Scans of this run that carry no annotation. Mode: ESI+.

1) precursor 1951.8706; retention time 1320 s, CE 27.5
HIGH (over 33%): [369.353]
MID (8 to 33%): [147.117	161.133	370.356	674.595]
LOW (up to 8%): [135.117	175.149	215.180	243.211	305.246	673.592]

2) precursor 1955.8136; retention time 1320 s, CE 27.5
HIGH (over 33%): [305.246	312.290	673.591	680.635]
MID (8 to 33%): [369.352	674.594	681.640]
LOW (up to 8%): [147.116	161.132	279.231	370.356	647.576	679.630]

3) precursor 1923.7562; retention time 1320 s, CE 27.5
HIGH (over 33%): [305.246	673.592]
MID (8 to 33%): [279.230	369.352	647.576	674.595]
LOW (up to 8%): [306.250	370.357	648.578]

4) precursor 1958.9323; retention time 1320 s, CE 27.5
HIGH (over 33%): [369.353]
MID (8 to 33%): [147.117	161.133	370.356	673.592	674.595	680.636	681.638]
LOW (up to 8%): [135.117	175.149	243.211	305.246	312.289	675.600]

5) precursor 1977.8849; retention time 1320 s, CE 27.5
HIGH (over 33%): [369.353]
MID (8 to 33%): [147.117	161.133	370.356]
LOW (up to 8%): [149.132	175.148	233.227	243.212	259.242	287.274	305.247	673.591	674.596]

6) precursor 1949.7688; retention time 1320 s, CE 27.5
HIGH (over 33%): [305.246	673.591]
MID (8 to 33%): [369.352	674.595]
LOW (up to 8%): [647.579]

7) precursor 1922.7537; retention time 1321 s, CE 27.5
HIGH (over 33%): [305.246	673.592]
MID (8 to 33%): [279.230	369.353	370.356	371.361	647.577]
LOW (up to 8%): [147.117	161.133]

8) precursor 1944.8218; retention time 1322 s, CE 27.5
HIGH (over 33%): [369.353]
MID (8 to 33%): [147.117	161.133	243.211	370.356	680.636]
LOW (up to 8%): [135.116	149.133	189.164	229.196	312.290]

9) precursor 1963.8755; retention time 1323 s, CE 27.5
HIGH (over 33%): [312.290	680.636]
MID (8 to 33%): [305.247	369.355	673.594	681.644	687.609	688.607]
LOW (up to 8%): [208.148	485.869	538.552	647.572	674.598]

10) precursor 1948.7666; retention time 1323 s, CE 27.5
HIGH (over 33%): [369.352	673.591]
MID (8 to 33%): [271.891	305.246	309.300	344.787	370.357	1274.288]
LOW (up to 8%): [147.117	161.133	162.813	239.076	247.244	256.663]

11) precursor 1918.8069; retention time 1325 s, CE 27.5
HIGH (over 33%): [369.352]
MID (8 to 33%): [147.117	161.133	370.357]
LOW (up to 8%): [135.117	149.133	175.149	243.211	287.275	315.105	531.605	646.125]

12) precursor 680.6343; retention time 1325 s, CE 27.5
HIGH (over 33%): [91.951	312.289	680.636]
MID (8 to 33%): [55.976	55.979	61.080	147.118	373.983	381.324	645.675]

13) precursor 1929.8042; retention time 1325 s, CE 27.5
HIGH (over 33%): [312.289	369.351	680.638]
MID (8 to 33%): [177.923	182.033	211.298	279.232	292.900	330.291	370.358	509.063	1584.355]

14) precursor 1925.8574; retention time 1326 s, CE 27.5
HIGH (over 33%): [369.352	673.593]
MID (8 to 33%): [147.117	161.133	514.035	674.597	675.609	684.076	1681.789]
LOW (up to 8%): [163.943]

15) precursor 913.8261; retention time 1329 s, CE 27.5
HIGH (over 33%): [91.950	207.021	477.999	806.353]
MID (8 to 33%): [86.893]

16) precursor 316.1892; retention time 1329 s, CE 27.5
HIGH (over 33%): [316.189]
MID (8 to 33%): [91.953]
LOW (up to 8%): [91.948	94.107	202.966	256.265	260.126]

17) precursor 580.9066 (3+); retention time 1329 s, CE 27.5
HIGH (over 33%): [123.362	153.808	226.043	226.952	231.281	240.969	320.056	645.577	880.419	896.314	1113.555	1351.557]

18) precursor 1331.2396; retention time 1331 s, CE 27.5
HIGH (over 33%): [91.953]
MID (8 to 33%): [146.190	312.288	341.956	343.426	520.931]

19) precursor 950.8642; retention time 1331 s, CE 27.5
HIGH (over 33%): [950.861]
MID (8 to 33%): [71.086	91.949	91.955	97.101]
LOW (up to 8%): [75.095	81.070	85.102	203.943	445.376	592.981	725.503	790.994]

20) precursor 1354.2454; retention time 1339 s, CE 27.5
HIGH (over 33%): [282.765	309.661	338.297	346.995	604.467	701.625	702.622	859.183	888.627]

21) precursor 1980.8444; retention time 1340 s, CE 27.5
HIGH (over 33%): [307.262	675.608]
MID (8 to 33%): [369.351	676.611]
LOW (up to 8%): [158.709	243.212	308.266	348.287	426.318	651.527	674.593	716.637	1644.391]

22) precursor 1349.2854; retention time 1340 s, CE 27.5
HIGH (over 33%): [369.353]
MID (8 to 33%): [235.109	243.054	269.812	275.245	291.816	327.228	335.301	737.161	944.610]

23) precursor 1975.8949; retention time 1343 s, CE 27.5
HIGH (over 33%): [369.353]
MID (8 to 33%): [147.117	161.134	243.213	370.357	373.682	548.861	1296.327	1305.582	1707.783]
LOW (up to 8%): [172.965	175.149	235.747	257.404]

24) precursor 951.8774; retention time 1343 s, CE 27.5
HIGH (over 33%): [951.874]
MID (8 to 33%): [71.086	81.070	83.086	85.101	91.952	95.086	109.101	111.118	552.506	677.648	678.647	691.659]
LOW (up to 8%): [97.102]

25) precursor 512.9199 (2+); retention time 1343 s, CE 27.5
HIGH (over 33%): [82.291	85.034	91.952	117.805	146.661	158.687	240.969]
MID (8 to 33%): [82.807	83.030]

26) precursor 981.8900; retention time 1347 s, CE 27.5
HIGH (over 33%): [91.948	91.954	226.952	981.883]
MID (8 to 33%): [90.891	396.093	411.760	414.894	835.158	871.118	941.263]

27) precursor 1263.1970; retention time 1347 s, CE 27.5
HIGH (over 33%): [91.952	121.102	913.379	1004.484]
MID (8 to 33%): [109.102	123.118	354.904	633.911	866.002	907.906	925.893]

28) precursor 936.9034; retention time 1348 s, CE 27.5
HIGH (over 33%): [71.086	85.102	91.948	91.955	95.086	909.879]
MID (8 to 33%): [161.109	484.450]

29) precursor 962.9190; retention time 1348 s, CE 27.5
HIGH (over 33%): [91.949	91.955	202.915	650.842	689.640	952.048]
MID (8 to 33%): [83.909	182.828	216.925	333.005	372.360]

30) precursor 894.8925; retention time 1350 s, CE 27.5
HIGH (over 33%): [71.086	85.101	91.949	91.955]
MID (8 to 33%): [93.068	316.866	322.017]

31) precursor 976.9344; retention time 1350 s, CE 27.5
HIGH (over 33%): [71.086	81.070	83.086	85.102	91.948	91.955	95.086	515.445	618.744	921.560]
MID (8 to 33%): [87.955]

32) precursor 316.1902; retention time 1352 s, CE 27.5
HIGH (over 33%): [316.190]
MID (8 to 33%): [91.950]
LOW (up to 8%): [66.007	73.102	91.955	122.052	256.042	256.265	260.126]

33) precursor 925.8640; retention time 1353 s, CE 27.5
HIGH (over 33%): [925.861]
MID (8 to 33%): [91.949	94.056	167.210	222.167	253.988]

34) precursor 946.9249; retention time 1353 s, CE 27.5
HIGH (over 33%): [71.086	85.102	91.948	91.954]
MID (8 to 33%): [83.086	134.007	484.676	712.874	755.499	789.397]

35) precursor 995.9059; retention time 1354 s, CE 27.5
HIGH (over 33%): [995.901]
MID (8 to 33%): [71.086	83.086	91.950	91.955	154.896	240.996	502.651	887.994]

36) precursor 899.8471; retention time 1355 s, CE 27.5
HIGH (over 33%): [91.951	899.845]
MID (8 to 33%): [97.102	99.047	144.818	268.758	352.126	362.900	375.813]

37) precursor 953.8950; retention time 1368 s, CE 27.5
HIGH (over 33%): [91.949	91.955	953.894]
MID (8 to 33%): [143.915	215.056	557.433	683.314]

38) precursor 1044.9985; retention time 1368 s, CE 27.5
HIGH (over 33%): [81.070	91.952	95.086	97.102	109.843	339.009	521.463	549.492	745.708]
MID (8 to 33%): [83.086	147.924	367.353	398.981	658.577]

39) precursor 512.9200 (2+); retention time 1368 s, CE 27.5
HIGH (over 33%): [73.711	91.950	222.262	244.213	255.458]
MID (8 to 33%): [73.566	79.763	81.874]

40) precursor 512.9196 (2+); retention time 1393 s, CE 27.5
HIGH (over 33%): [91.658	91.950	91.954	99.855	110.341	114.083	205.866	239.928	240.967	262.387	532.255]

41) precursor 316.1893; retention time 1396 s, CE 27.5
HIGH (over 33%): [316.189]
LOW (up to 8%): [83.933	85.047	260.128]

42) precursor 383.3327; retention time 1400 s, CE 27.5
HIGH (over 33%): [383.332]
LOW (up to 8%): [81.070	91.950	141.919	194.139	338.267]

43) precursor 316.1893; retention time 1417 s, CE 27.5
HIGH (over 33%): [316.190]
LOW (up to 8%): [91.951	126.089	234.039	244.145	246.798	251.813	256.265	260.128]

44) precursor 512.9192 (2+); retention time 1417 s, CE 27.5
HIGH (over 33%): [91.950	529.818	697.098	716.608	825.216	915.979]
MID (8 to 33%): [95.995	148.771	195.058	426.497]

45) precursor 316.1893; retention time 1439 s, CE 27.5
HIGH (over 33%): [316.189]
LOW (up to 8%): [91.952	126.155	127.035	204.940	244.145	256.265	260.128]

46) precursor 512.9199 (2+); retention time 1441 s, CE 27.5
HIGH (over 33%): [80.084	81.657	91.949	91.954	203.594	442.845	464.018	704.598	727.136	746.572]

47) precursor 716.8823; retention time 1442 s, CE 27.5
HIGH (over 33%): [91.948	91.954	107.000	145.052	219.252	226.952	240.969	421.652]

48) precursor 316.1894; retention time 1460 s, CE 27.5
HIGH (over 33%): [316.189]
LOW (up to 8%): [52.909	65.906	91.950	91.955	256.265]

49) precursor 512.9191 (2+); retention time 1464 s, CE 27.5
HIGH (over 33%): [91.949	91.954	92.245	102.068	144.722	161.965	214.951	224.481	226.951	235.873	274.829	458.525	487.224	498.263]

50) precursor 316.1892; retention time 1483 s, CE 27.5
HIGH (over 33%): [316.189]
LOW (up to 8%): [68.990	91.951	95.913	103.102	120.892	139.875	182.952	209.880	217.223	238.140	256.264	260.128]

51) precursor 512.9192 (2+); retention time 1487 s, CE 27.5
HIGH (over 33%): [90.977	91.951	158.964	172.148	190.440	240.968	383.626	486.969	538.036	963.403	963.626]
MID (8 to 33%): [81.039	193.730]

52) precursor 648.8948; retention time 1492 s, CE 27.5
HIGH (over 33%): [91.951	96.077	163.178	213.878	221.923	240.970	271.227	283.159	285.110	346.147	467.030	508.604]
MID (8 to 33%): [73.876	161.020]

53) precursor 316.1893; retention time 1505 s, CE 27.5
HIGH (over 33%): [316.189]
LOW (up to 8%): [91.951	105.926	256.265	260.127	306.151]

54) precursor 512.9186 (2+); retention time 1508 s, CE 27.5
HIGH (over 33%): [91.951	155.033	224.488	391.904]
MID (8 to 33%): [86.517	149.569	239.879	467.721]

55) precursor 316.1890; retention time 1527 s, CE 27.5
HIGH (over 33%): [316.189]
LOW (up to 8%): [87.910	91.952	107.034	256.263]

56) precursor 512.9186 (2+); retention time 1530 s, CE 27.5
HIGH (over 33%): [77.292	89.881	91.953	97.942	105.617	130.093	368.083	914.825]

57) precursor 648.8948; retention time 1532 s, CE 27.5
HIGH (over 33%): [91.949	132.889	206.247	240.970	306.258	351.436]

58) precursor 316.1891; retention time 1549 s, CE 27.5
HIGH (over 33%): [316.189]
LOW (up to 8%): [87.978	91.953	212.992	256.265]

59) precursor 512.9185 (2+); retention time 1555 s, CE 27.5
HIGH (over 33%): [80.087	91.952	141.798	220.291	236.269	424.565	717.668	722.381]

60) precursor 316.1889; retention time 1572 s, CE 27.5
HIGH (over 33%): [316.189]
LOW (up to 8%): [91.950	205.088	223.091	256.263	260.126]

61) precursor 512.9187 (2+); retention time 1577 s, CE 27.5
HIGH (over 33%): [82.102	83.098	84.428	91.952	123.702	146.855	147.484	290.065	317.485	379.318	533.723	541.288	830.735	1024.581]

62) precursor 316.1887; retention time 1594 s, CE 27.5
HIGH (over 33%): [316.189]
MID (8 to 33%): [256.264]
LOW (up to 8%): [91.954	121.054	136.143	260.127]

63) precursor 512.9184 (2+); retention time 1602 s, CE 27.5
HIGH (over 33%): [91.952	182.155	212.691	384.158	392.360	526.916	543.025]
MID (8 to 33%): [111.270	173.840]

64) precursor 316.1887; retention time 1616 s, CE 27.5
HIGH (over 33%): [316.190]
LOW (up to 8%): [77.044	87.103	91.952	179.095	213.074	260.126	265.105]

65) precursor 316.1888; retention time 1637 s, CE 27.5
HIGH (over 33%): [316.190]
LOW (up to 8%): [61.049	91.948	198.847	256.263]

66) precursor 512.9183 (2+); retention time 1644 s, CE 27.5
HIGH (over 33%): [78.999	91.948	91.953	143.041	160.645	179.513	187.876	218.722	233.125	324.727	478.351	553.093	952.314]

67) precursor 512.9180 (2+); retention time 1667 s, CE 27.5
HIGH (over 33%): [74.814	91.782	91.952	109.820	120.798	133.224	134.779	208.008	264.235	266.441	395.309	596.944	597.766]

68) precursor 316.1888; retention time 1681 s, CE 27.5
HIGH (over 33%): [316.189]
LOW (up to 8%): [142.876	228.291	260.128	266.089	281.848]

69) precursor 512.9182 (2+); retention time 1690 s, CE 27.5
HIGH (over 33%): [73.274	91.948	91.953	105.332	106.033	137.643	140.196	184.458	270.648	284.779	322.819	397.008	400.680	446.286]

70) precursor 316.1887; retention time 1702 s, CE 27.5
HIGH (over 33%): [316.190]
LOW (up to 8%): [51.971	60.092	91.951	124.063	161.799	195.055	256.265	260.127	269.289	282.189	288.293]

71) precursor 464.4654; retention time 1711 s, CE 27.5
HIGH (over 33%): [464.467]
MID (8 to 33%): [91.953	237.808]
LOW (up to 8%): [91.948	237.872]

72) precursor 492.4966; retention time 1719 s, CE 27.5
HIGH (over 33%): [492.497]
MID (8 to 33%): [91.951]
LOW (up to 8%): [67.908	67.954	76.883	204.140]

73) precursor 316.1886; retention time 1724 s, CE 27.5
HIGH (over 33%): [316.189]
LOW (up to 8%): [52.035	91.951	227.048	244.143	256.265	260.128]

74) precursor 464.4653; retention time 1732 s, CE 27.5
HIGH (over 33%): [464.467]
MID (8 to 33%): [91.952	296.678	381.856]
LOW (up to 8%): [73.085	317.777]

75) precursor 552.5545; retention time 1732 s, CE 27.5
HIGH (over 33%): [492.498]
MID (8 to 33%): [91.952]

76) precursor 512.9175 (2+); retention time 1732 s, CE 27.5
HIGH (over 33%): [71.589	91.949	95.012	132.003	180.935	226.953	245.475	262.686	287.292	725.570]

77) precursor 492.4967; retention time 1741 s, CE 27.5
HIGH (over 33%): [492.499]
MID (8 to 33%): [91.951	278.989	432.962]

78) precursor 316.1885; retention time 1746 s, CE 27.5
HIGH (over 33%): [316.189]
LOW (up to 8%): [91.952	125.916	256.264]

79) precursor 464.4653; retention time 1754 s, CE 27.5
HIGH (over 33%): [464.467]
MID (8 to 33%): [91.952]
LOW (up to 8%): [63.028	182.154	393.191]

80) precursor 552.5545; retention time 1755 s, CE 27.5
HIGH (over 33%): [492.498]
LOW (up to 8%): [91.949	91.954]

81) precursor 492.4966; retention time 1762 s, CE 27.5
HIGH (over 33%): [492.498]
MID (8 to 33%): [91.952	136.144	216.984	490.286]

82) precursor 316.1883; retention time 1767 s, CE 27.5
HIGH (over 33%): [316.189]
LOW (up to 8%): [91.950	217.746	246.860	256.265	260.127]

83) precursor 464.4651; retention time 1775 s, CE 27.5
HIGH (over 33%): [464.466]
MID (8 to 33%): [91.953]
LOW (up to 8%): [56.883	57.396	71.199	74.913	87.842]

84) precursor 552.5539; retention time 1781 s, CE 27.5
HIGH (over 33%): [492.498]
LOW (up to 8%): [91.950	492.570]

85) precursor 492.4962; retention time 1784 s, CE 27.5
HIGH (over 33%): [492.497]
MID (8 to 33%): [91.951	261.082]
LOW (up to 8%): [51.895]

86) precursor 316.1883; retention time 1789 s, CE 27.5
HIGH (over 33%): [316.190]
LOW (up to 8%): [55.895	56.085	91.950	146.007	169.909	197.870	256.265	260.128]

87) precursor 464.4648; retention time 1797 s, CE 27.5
HIGH (over 33%): [464.466]
MID (8 to 33%): [91.950]
LOW (up to 8%): [62.835	135.583	144.845	179.467	235.604	287.635	304.386]

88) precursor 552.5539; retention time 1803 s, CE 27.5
HIGH (over 33%): [492.499]
LOW (up to 8%): [91.953]

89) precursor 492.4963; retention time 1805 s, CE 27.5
HIGH (over 33%): [492.498]
MID (8 to 33%): [91.950	315.193]
LOW (up to 8%): [81.000	285.879	313.260]

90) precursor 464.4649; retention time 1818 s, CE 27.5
HIGH (over 33%): [464.466]
LOW (up to 8%): [91.949	91.953	152.839	248.195	310.831	313.671	346.398	355.717	392.233]

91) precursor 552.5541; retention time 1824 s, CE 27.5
HIGH (over 33%): [492.497]
LOW (up to 8%): [91.953]

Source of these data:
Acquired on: Thermo Q Exactive Orbitrap
Run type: pooled QC
Run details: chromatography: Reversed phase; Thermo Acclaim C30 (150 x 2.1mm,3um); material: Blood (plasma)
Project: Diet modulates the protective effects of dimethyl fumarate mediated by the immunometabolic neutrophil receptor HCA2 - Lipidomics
